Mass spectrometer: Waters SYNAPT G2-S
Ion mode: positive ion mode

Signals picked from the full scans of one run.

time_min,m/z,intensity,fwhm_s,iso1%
13.33,896.455,9.9e2,17,-
13.33,189.112,9.8e2,81,-
13.33,771.574,8.5e2,21,-
13.33,98.071,7.7e2,79,-
13.33,693.518,7.5e2,30,-
13.33,931.652,5.9e2,63,-
13.33,220.155,5.6e2,65,-
13.33,592.495,5.1e2,20,-
13.33,787.593,5.0e2,29,-
13.33,705.566,5.0e2,32,-
13.33,537.483,4.9e2,11,-
13.37,311.254,1.7e3,31,-
13.37,923.674,1.2e3,36,-
13.37,929.726,1.2e3,48,-
13.37,191.128,9.7e2,67,-
13.37,842.605,9.7e2,19,-
13.37,722.548,6.8e2,58,-
13.37,979.654,5.6e2,41,-
13.42,204.123,1.1e3,39,-
13.42,70.065,6.5e2,77,-
13.42,228.268,5.1e2,44,-
13.46,796.609,1.3e3,46,-
13.46,939.665,1.3e3,54,-
13.46,122.964,9.4e2,88,-
13.46,188.092,8.7e2,61,-
13.46,959.677,7.1e2,84,-
13.46,703.548,7.0e2,14,-
13.46,173.081,6.8e2,55,-
13.46,720.524,6.8e2,41,-
13.46,154.116,6.5e2,34,-
13.46,121.076,5.6e2,103,-
13.46,247.165,5.4e2,38,-
13.49,717.513,1.3e3,58,-
13.49,125.082,7.6e2,100,-
13.49,942.672,6.4e2,14,-
13.49,702.544,5.7e2,43,-
13.49,205.143,5.1e2,54,-
13.49,727.546,4.9e2,14,-
13.52,134.071,1.2e3,66,-
13.52,256.263,1.1e3,8,-
13.52,883.698,7.2e2,50,-
13.52,799.604,6.9e2,38,-
13.52,149.023,6.1e2,43,-
13.52,845.586,5.7e2,20,-
13.56,153.113,4.8e3,84,-
13.56,155.129,2.7e3,73,-
13.56,126.102,2.5e3,84,-
13.56,99.969,1.0e3,75,-
13.56,957.688,9.6e2,70,-
13.56,881.679,8.6e2,69,-
13.56,956.660,8.0e2,56,-
13.56,797.614,7.9e2,57,-
13.56,233.149,6.9e2,36,-
13.56,949.700,6.8e2,19,-
13.56,710.587,5.7e2,59,-
13.56,793.632,5.5e2,10,-
13.56,203.128,5.1e2,35,-
13.56,815.607,5.1e2,16,-
13.56,916.659,5.1e2,14,-
13.59,550.625,5.4e3,22,43
13.59,112.087,5.0e3,71,-
13.59,150.102,2.6e3,61,-
13.59,180.124,1.5e3,90,-
13.59,684.198,1.4e3,34,-
13.59,917.673,1.2e3,21,-
13.59,705.574,9.4e2,54,-
13.59,95.060,8.8e2,64,-
13.59,787.577,7.7e2,23,-
13.59,983.706,7.6e2,32,-
13.59,947.703,7.4e2,27,-
13.59,113.107,6.8e2,77,-
13.59,140.081,6.7e2,79,-
13.59,922.673,6.2e2,25,-
13.59,523.469,6.0e2,31,-
13.59,735.531,5.8e2,11,-
13.59,953.646,5.7e2,16,-
13.59,729.559,5.6e2,41,-
13.59,827.575,5.1e2,65,-
13.59,997.675,5.0e2,41,-
13.59,684.500,5.0e2,25,-
13.59,314.275,5.0e2,43,-
13.59,931.685,4.9e2,17,-
13.59,853.593,4.8e2,30,-
13.65,270.278,2.0e3,25,-
13.65,429.237,1.1e3,20,-
13.65,814.563,9.2e2,50,-
13.65,815.589,8.9e2,21,-
13.65,550.487,5.8e2,48,-
13.65,975.704,5.6e2,18,-
13.68,605.544,1.3e3,75,-
13.68,141.958,1.2e3,73,-
13.68,167.128,1.2e3,63,-
13.68,139.098,1.1e3,54,-
13.68,162.102,8.5e2,48,-
13.68,601.516,8.4e2,71,-
13.68,135.066,7.5e2,81,-
13.68,926.696,6.4e2,10,-
13.72,393.295,8.6e2,45,-
13.72,897.651,7.4e2,48,-
13.72,123.066,6.5e2,46,-
